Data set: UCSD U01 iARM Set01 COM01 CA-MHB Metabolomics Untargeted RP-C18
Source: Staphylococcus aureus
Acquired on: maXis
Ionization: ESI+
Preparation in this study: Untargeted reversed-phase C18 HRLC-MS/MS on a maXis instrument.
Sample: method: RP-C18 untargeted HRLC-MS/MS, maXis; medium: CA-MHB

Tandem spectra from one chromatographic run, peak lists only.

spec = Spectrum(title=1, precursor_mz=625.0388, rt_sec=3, peaks=[(540.0065,10.67),(622.0292,100.00),(623.0320,21.18)])

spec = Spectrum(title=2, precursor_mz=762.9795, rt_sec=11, peaks=[(477.9903,12.25),(540.0008,9.70),(602.0214,30.52),(622.0353,13.99),(677.9650,50.34),(695.9751,100.00),(696.9726,15.66),(721.9526,26.37),(739.9654,76.71),(740.9659,19.75)])

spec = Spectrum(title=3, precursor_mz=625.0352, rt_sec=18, peaks=[(540.0069,10.60),(622.0292,100.00),(623.0324,20.53)])

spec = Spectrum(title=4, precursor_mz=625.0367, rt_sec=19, peaks=[(477.9902,4.06),(540.0063,10.25),(622.0294,100.00),(623.0323,19.71)])

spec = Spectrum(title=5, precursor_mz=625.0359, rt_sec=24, peaks=[(540.0063,10.47),(622.0292,100.00),(623.0317,20.24)])

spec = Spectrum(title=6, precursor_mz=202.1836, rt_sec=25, peaks=[(67.0615,6.60),(81.0745,6.69),(84.0864,15.00),(85.0706,10.41),(102.0961,100.00),(103.1009,6.35),(123.1220,13.12),(128.1066,4.14),(132.9745,4.26),(202.1845,34.67)])

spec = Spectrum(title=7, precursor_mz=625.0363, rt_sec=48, peaks=[(540.0064,10.44),(622.0291,100.00),(623.0319,20.04)])

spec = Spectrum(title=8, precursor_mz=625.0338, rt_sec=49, peaks=[(477.9897,4.35),(540.0060,11.53),(558.0163,4.13),(622.0292,100.00),(623.0324,19.90)])

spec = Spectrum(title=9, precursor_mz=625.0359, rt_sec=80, peaks=[(540.0068,10.16),(622.0293,100.00),(623.0325,21.08)])

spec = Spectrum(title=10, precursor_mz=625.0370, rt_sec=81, peaks=[(477.9897,4.21),(540.0064,10.80),(622.0290,100.00),(623.0320,20.56)])

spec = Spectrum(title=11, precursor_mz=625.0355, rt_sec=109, peaks=[(477.9903,4.84),(540.0063,11.71),(558.0175,4.01),(622.0295,100.00),(623.0324,19.97)])

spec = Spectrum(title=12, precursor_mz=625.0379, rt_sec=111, peaks=[(477.9896,4.48),(540.0065,10.87),(558.0162,4.06),(622.0290,100.00),(623.0319,20.26)])

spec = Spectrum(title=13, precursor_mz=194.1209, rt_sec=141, peaks=[(107.0538,64.50),(108.0597,6.31),(135.0478,100.00),(136.0531,13.07),(194.1178,4.90)])

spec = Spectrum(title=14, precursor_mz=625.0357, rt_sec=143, peaks=[(540.0063,10.36),(622.0292,100.00),(623.0319,19.98)])

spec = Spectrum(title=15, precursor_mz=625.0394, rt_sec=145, peaks=[(477.9904,4.32),(540.0065,10.92),(558.0164,4.30),(622.0292,100.00),(623.0316,21.75)])

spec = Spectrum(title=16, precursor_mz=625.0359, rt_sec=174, peaks=[(477.9896,4.24),(540.0059,10.57),(622.0289,100.00),(623.0321,19.80)])

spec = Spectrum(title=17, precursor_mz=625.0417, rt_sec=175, peaks=[(477.9893,4.44),(540.0067,11.27),(558.0170,4.31),(622.0293,100.00),(623.0320,21.42)])

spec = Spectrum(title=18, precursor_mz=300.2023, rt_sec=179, peaks=[(84.0874,21.28),(99.0482,24.99),(123.1224,28.91),(143.0987,72.85),(145.0529,57.18),(159.0693,46.26),(202.1107,100.00),(216.1266,77.05),(227.1405,24.77),(245.1527,42.68)])

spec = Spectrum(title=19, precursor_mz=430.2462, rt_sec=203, peaks=[(102.0970,5.56),(115.0427,10.41),(123.1216,15.81),(159.0697,30.52),(216.1257,100.00),(217.1287,6.48),(430.2461,10.25)])

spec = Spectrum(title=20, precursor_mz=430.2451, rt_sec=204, peaks=[(99.0483,5.01),(102.0966,6.79),(115.0438,13.81),(123.1209,17.40),(159.0694,28.91),(216.1262,100.00),(217.1302,11.60),(242.1419,6.57),(430.2460,10.18)])

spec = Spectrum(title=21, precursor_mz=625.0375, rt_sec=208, peaks=[(477.9890,4.15),(540.0057,10.10),(622.0291,100.00),(623.0319,19.95)])

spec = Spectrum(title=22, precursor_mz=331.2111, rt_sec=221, peaks=[(145.0496,5.20),(159.0673,6.60),(216.1265,5.97),(329.1975,23.93),(331.2100,100.00)])

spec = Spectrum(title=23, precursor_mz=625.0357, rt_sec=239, peaks=[(540.0061,10.28),(622.0293,100.00),(623.0316,20.39)])

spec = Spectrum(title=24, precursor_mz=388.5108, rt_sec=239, peaks=[(288.4861,60.15),(297.4959,73.41),(307.4981,100.00),(373.9673,64.07)])

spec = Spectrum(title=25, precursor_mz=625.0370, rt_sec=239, peaks=[(540.0063,10.22),(622.0294,100.00),(623.0320,19.68)])

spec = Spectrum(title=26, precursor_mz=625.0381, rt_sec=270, peaks=[(477.9903,4.31),(540.0067,11.42),(622.0292,100.00),(623.0324,19.20)])

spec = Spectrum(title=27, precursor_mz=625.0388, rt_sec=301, peaks=[(540.0062,10.97),(558.0167,4.19),(622.0292,100.00),(623.0324,21.53)])

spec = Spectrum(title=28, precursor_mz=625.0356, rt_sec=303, peaks=[(540.0068,10.46),(622.0293,100.00),(623.0322,20.13)])

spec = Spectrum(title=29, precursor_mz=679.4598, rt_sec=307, peaks=[(679.3806,3.52),(679.4605,100.00)])

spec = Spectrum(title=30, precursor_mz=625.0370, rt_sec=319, peaks=[(477.9903,4.10),(540.0067,10.93),(622.0294,100.00),(623.0320,20.12)])

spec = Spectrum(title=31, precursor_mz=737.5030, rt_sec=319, peaks=[(737.5021,100.00)])

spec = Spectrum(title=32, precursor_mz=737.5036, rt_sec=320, peaks=[(737.5040,100.00)])

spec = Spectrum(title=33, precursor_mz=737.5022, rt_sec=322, peaks=[(737.5020,100.00)])

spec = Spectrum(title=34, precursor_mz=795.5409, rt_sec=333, peaks=[(795.5456,100.00)])

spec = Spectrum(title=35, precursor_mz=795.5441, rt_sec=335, peaks=[(795.3507,1.45),(795.4130,3.22),(795.5455,100.00)])

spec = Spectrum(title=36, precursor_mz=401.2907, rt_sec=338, peaks=[(115.9672,6.70),(283.2673,14.34),(401.2890,100.00)])

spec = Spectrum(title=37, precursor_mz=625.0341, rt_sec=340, peaks=[(477.9896,4.30),(540.0069,11.18),(622.0295,100.00),(623.0326,20.34)])

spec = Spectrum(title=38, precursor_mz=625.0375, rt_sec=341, peaks=[(540.0065,10.10),(622.0294,100.00),(623.0323,19.84)])

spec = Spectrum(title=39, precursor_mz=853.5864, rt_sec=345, peaks=[(376.5822,3.80),(853.5870,100.00)])

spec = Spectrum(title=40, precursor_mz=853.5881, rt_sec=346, peaks=[(853.4525,3.69),(853.5851,100.00)])

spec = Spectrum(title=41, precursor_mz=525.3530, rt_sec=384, peaks=[(133.0927,5.44),(525.3554,100.00)])

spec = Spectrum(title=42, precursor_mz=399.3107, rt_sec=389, peaks=[(115.9692,12.41),(116.9763,5.67),(117.9639,4.59),(133.9787,4.64),(135.9759,3.26),(399.3116,100.00)])

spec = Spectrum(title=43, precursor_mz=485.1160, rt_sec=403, peaks=[(225.0651,11.46),(227.0429,14.37),(299.0645,13.54),(301.0651,15.47),(485.1168,100.00)])

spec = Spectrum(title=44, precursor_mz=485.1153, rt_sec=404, peaks=[(225.0629,27.49),(485.1164,100.00)])

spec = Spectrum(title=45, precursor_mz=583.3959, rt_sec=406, peaks=[(368.3531,12.12),(558.0075,8.36),(583.3965,100.00)])

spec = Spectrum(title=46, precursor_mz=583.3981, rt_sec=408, peaks=[(123.1230,2.94),(311.2968,2.66),(368.3563,7.16),(558.0247,5.29),(559.0138,3.25),(583.3973,100.00)])

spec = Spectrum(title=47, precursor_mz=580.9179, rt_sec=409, peaks=[(102.0957,31.64),(368.3601,100.00)])

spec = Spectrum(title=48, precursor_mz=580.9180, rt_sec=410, peaks=[(117.0971,17.90),(123.1217,16.85),(368.3550,100.00),(369.3706,18.74)])

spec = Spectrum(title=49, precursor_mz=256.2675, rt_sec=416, peaks=[(83.0942,3.72),(88.0809,6.59),(102.0973,12.68),(115.9696,3.60),(228.8978,3.44),(256.2683,100.00)])

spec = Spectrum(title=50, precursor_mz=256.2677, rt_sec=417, peaks=[(74.0648,2.51),(86.0682,2.71),(88.0814,13.53),(97.1068,2.51),(102.0964,7.32),(116.1123,4.96),(130.1277,3.40),(256.2675,100.00)])

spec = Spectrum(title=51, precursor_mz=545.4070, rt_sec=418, peaks=[(528.4831,2.95),(545.4053,100.00)])

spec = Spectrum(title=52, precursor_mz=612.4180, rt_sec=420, peaks=[(117.0949,2.11),(299.0666,2.57),(331.2139,1.71),(355.0727,2.95),(609.3497,2.26),(612.4186,100.00)])

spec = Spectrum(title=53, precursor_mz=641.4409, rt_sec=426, peaks=[(117.0946,3.12),(641.4393,100.00)])

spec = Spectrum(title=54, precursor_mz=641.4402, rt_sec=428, peaks=[(117.0959,2.22),(175.1388,1.67),(233.1786,1.36),(641.4401,100.00)])

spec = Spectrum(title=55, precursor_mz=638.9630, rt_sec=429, peaks=[(117.0967,100.00),(175.1376,50.88),(233.1811,66.85),(429.2927,26.00)])

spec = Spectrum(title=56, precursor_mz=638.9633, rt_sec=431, peaks=[(117.0959,100.00),(175.1349,83.64),(233.1860,65.53),(283.2639,83.64)])

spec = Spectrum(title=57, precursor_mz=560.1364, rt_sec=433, peaks=[(224.0706,13.94),(225.0647,11.61),(226.0716,6.39),(227.0431,13.25),(287.0118,7.99),(301.0640,11.69),(356.0765,7.94),(358.0757,10.49),(359.0673,9.97),(560.1366,100.00)])

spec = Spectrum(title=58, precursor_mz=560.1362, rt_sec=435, peaks=[(224.0703,19.81),(225.0645,19.54),(302.0603,11.13),(357.0697,17.37),(358.0754,12.34),(560.1365,100.00)])

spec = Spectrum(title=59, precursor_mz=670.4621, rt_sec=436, peaks=[(117.0949,3.33),(175.1374,3.17),(233.1798,2.70),(283.2687,0.98),(291.2270,1.26),(313.2026,1.34),(667.8018,1.12),(670.4617,100.00)])

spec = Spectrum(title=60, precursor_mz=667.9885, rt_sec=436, peaks=[(99.0868,17.40),(117.0968,100.00),(175.1359,37.74),(233.1809,52.39),(313.2120,16.56),(355.0734,20.75),(429.2855,19.49),(447.2927,18.24),(496.2827,23.69),(621.4262,16.36)])

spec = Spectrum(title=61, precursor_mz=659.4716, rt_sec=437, peaks=[(81.0371,11.54),(117.0960,100.00),(136.0663,13.06),(175.1383,59.57),(233.1801,25.15),(255.1601,12.72),(313.2034,19.76),(371.2420,13.55),(389.2534,16.93),(487.3247,13.27)])

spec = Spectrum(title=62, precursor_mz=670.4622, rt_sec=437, peaks=[(117.0970,2.94),(175.1310,0.97),(176.1423,0.67),(299.0662,0.88),(355.0754,1.21),(371.2413,0.83),(545.3795,0.88),(667.4677,0.90),(667.8070,0.84),(670.4618,100.00)])

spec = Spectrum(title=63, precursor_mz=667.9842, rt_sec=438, peaks=[(117.0964,94.92),(175.1376,100.00),(233.1772,31.13),(371.2365,24.51),(389.2564,18.09),(429.2920,23.54),(505.3367,16.35),(563.3855,16.93),(621.4196,18.09),(622.0244,20.04)])

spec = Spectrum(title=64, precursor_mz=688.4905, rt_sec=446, peaks=[(115.0812,9.96),(117.0963,100.00),(175.1384,51.86),(186.1288,15.08),(233.1785,20.59),(313.2031,11.19),(371.2444,12.07),(389.2554,14.69),(487.3267,14.64),(685.4422,10.46)])

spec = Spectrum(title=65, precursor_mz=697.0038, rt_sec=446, peaks=[(117.0959,100.00),(175.1380,61.13),(186.1276,27.88),(215.1529,16.81),(233.1784,23.39),(291.2200,12.43),(313.2006,20.09),(371.2439,15.34),(389.2557,12.92),(505.3358,11.82)])

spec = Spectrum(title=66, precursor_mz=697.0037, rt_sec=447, peaks=[(117.0969,100.00),(157.1068,22.69),(175.1370,76.66),(176.1380,15.14),(186.1263,26.32),(233.1806,33.72),(291.2213,15.30),(389.2524,15.14),(447.2982,26.15),(603.4182,18.26)])

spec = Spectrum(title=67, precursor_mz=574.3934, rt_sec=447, peaks=[(572.0343,5.06),(574.3916,100.00)])

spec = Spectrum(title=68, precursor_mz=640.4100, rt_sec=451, peaks=[(87.0486,7.47),(617.4114,6.11),(640.4141,100.00)])

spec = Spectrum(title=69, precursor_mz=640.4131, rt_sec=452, peaks=[(87.0504,9.58),(203.1327,3.02),(617.4115,11.08),(617.9161,3.82),(640.4138,100.00)])

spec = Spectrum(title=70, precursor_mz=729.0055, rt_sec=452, peaks=[(115.0810,1.53),(117.0957,5.84),(175.1395,7.88),(186.1313,1.30),(215.1497,1.39),(234.1850,1.66),(313.2001,1.30),(389.2540,2.25),(729.0031,100.00)])

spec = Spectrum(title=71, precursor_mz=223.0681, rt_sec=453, peaks=[(73.0536,6.88),(151.0269,9.54),(169.0397,11.92),(191.0060,49.46),(192.0067,7.76),(207.0357,55.71),(208.0345,8.65),(209.0162,100.00),(210.0164,10.69),(211.0129,8.11)])

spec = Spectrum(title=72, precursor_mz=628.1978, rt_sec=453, peaks=[(223.0678,57.57),(225.0481,22.83),(285.0133,40.67),(299.0661,51.27),(300.0664,16.28),(355.0733,100.00),(356.0748,35.96),(357.0725,20.24),(359.0320,23.99),(371.1048,22.16)])

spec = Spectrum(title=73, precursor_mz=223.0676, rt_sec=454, peaks=[(151.0305,8.70),(169.0400,13.73),(191.0056,32.10),(192.0075,6.56),(193.0040,6.32),(207.0385,49.66),(208.0403,9.09),(209.0156,100.00),(210.0171,15.26),(211.0158,11.94)])

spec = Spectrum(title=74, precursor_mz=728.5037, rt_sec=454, peaks=[(117.0958,4.18),(175.1374,2.58),(186.1280,1.96),(215.1499,0.79),(233.1769,1.70),(291.2171,0.65),(313.1946,0.70),(331.2124,0.55),(389.2606,0.62),(728.5032,100.00)])

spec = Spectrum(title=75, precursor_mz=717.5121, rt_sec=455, peaks=[(115.0797,10.81),(117.0963,100.00),(157.1269,11.06),(175.1380,83.01),(186.1279,16.27),(233.1791,43.99),(291.2195,15.45),(313.2040,23.27),(371.2458,15.64),(389.2534,20.28)])

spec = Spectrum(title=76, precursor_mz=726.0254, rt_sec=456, peaks=[(99.0886,22.71),(115.0790,17.35),(117.0972,100.00),(157.1072,25.90),(175.1379,90.04),(186.1294,39.67),(215.1505,16.83),(233.1790,45.65),(291.2210,28.56),(389.2502,19.52)])

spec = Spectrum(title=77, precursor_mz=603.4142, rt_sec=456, peaks=[(157.1317,2.07),(563.3802,1.61),(582.3847,1.77),(582.8942,2.07),(601.4170,1.99),(603.4136,100.00)])

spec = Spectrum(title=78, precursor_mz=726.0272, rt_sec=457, peaks=[(99.0861,23.13),(115.0821,42.85),(117.0960,100.00),(157.1096,27.88),(157.1281,26.54),(175.1385,95.46),(186.1285,40.14),(233.1763,65.97),(331.2151,24.27),(389.2574,21.77)])

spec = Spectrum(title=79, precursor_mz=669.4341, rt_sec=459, peaks=[(87.0493,6.56),(117.0954,5.28),(157.1265,2.38),(175.1380,4.35),(203.1328,4.12),(415.2417,2.19),(622.0350,2.45),(646.4361,2.19),(646.9278,4.44),(669.4340,100.00)])

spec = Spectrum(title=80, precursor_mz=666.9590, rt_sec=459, peaks=[(87.0495,100.00),(117.0960,35.06),(200.1214,25.90),(646.4380,48.17),(646.9329,51.51),(663.4599,24.69)])

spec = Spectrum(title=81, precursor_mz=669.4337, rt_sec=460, peaks=[(87.0510,7.54),(117.0980,6.55),(175.1366,4.60),(233.1800,4.88),(646.4297,6.87),(646.9382,3.89),(667.8026,2.87),(669.4337,100.00)])

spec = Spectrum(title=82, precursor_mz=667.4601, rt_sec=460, peaks=[(87.0471,86.18),(117.0971,94.97),(175.1384,58.50),(203.1326,59.77),(355.0732,64.79),(646.4356,100.00),(667.4578,58.50)])

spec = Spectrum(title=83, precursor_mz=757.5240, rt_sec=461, peaks=[(117.0960,6.37),(175.1369,5.36),(757.5225,100.00)])

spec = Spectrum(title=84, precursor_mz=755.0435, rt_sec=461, peaks=[(117.0949,100.00),(175.1379,78.71),(215.1492,47.53),(233.1727,25.76),(487.3338,18.74),(711.3815,39.82),(712.3931,19.20)])

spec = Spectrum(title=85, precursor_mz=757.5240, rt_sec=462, peaks=[(117.0966,6.71),(119.0902,0.82),(157.1075,0.82),(175.1375,5.19),(186.1260,1.40),(215.1496,0.87),(233.1777,2.88),(291.2224,0.85),(389.2549,0.93),(757.5240,100.00)])

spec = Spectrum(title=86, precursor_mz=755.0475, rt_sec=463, peaks=[(117.0957,100.00),(157.1091,16.00),(175.1372,99.37),(186.1296,25.76),(215.1527,13.50),(233.1802,25.37),(255.1613,13.50),(291.2192,17.37),(331.2209,17.50),(711.3818,29.76)])

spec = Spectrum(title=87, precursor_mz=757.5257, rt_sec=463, peaks=[(117.0964,6.12),(157.1089,0.70),(175.1366,3.27),(186.1290,2.00),(233.1784,1.04),(244.1715,1.06),(313.2016,0.89),(487.3375,0.70),(679.4744,0.72),(757.5248,100.00)])

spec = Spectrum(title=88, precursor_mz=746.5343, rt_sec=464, peaks=[(81.0360,9.95),(117.0969,100.00),(157.1083,13.45),(175.1381,58.11),(233.1781,38.31),(291.2210,11.74),(313.1991,12.67),(389.2492,14.03),(447.3009,9.88),(709.3903,16.82)])

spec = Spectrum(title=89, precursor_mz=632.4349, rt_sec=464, peaks=[(157.1275,5.73),(223.0667,5.88),(225.0440,3.42),(299.0693,2.82),(355.0737,6.81),(356.0750,6.68),(357.0728,6.57),(358.0744,3.10),(373.1019,3.00),(632.4359,100.00)])

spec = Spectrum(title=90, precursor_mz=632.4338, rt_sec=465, peaks=[(223.0685,8.25),(224.0672,4.87),(287.0042,5.42),(299.0655,6.82),(300.0666,5.22),(355.0761,7.11),(356.0725,12.04),(357.0722,9.55),(359.0339,3.70),(632.4373,100.00)])

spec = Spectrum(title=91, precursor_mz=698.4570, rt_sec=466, peaks=[(87.0499,10.13),(675.4694,2.90),(675.9621,3.09),(698.4576,100.00)])

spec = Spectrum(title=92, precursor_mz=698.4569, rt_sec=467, peaks=[(87.0500,4.51),(190.9079,3.51),(203.1342,4.79),(355.0752,4.59),(359.0306,5.94),(675.4426,4.87),(698.4571,100.00)])

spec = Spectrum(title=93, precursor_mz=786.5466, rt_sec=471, peaks=[(81.0367,1.42),(117.0955,6.81),(175.1386,3.78),(186.1298,2.08),(233.1795,3.20),(234.1785,1.63),(284.8182,2.04),(786.5469,100.00)])

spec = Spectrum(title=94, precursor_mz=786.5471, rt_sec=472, peaks=[(87.0508,1.14),(117.0958,4.97),(157.1081,1.52),(175.1372,3.47),(186.1277,2.38),(233.1780,2.79),(234.1853,1.24),(291.2180,1.03),(447.3018,1.02),(786.5453,100.00)])

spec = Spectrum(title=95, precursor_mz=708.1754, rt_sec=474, peaks=[(223.0682,24.07),(224.0695,20.87),(225.0660,22.94),(299.0683,20.05),(355.0764,24.20),(356.0750,32.54),(357.0726,59.40),(358.0722,30.50),(361.0328,33.58),(708.1755,100.00)])

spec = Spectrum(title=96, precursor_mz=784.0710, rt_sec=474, peaks=[(117.0969,99.02),(175.1379,100.00),(186.1291,69.43),(215.1456,25.00),(233.1797,54.59),(273.1913,16.17),(291.2250,33.01),(371.2406,15.69),(389.2545,23.54),(447.2992,22.72)])

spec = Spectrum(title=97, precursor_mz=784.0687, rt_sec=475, peaks=[(115.0813,24.43),(117.0966,100.00),(175.1383,73.24),(186.1277,24.60),(215.1532,20.68),(233.1801,43.85),(255.1617,17.29),(291.2225,39.21),(313.2043,21.92),(679.4657,18.01)])

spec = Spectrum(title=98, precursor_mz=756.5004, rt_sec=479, peaks=[(87.0507,6.64),(145.0918,2.30),(203.1339,4.34),(733.4894,2.47),(756.4989,100.00)])

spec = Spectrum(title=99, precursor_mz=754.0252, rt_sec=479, peaks=[(87.0491,98.49),(117.0960,71.00),(157.1292,45.00),(203.1332,100.00),(229.1475,45.51),(733.5120,56.49),(734.0120,63.48)])

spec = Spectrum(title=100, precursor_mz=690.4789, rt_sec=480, peaks=[(157.1285,3.09),(190.9093,2.59),(687.1490,3.78),(687.4700,4.60),(688.1451,2.27),(690.4771,100.00)])
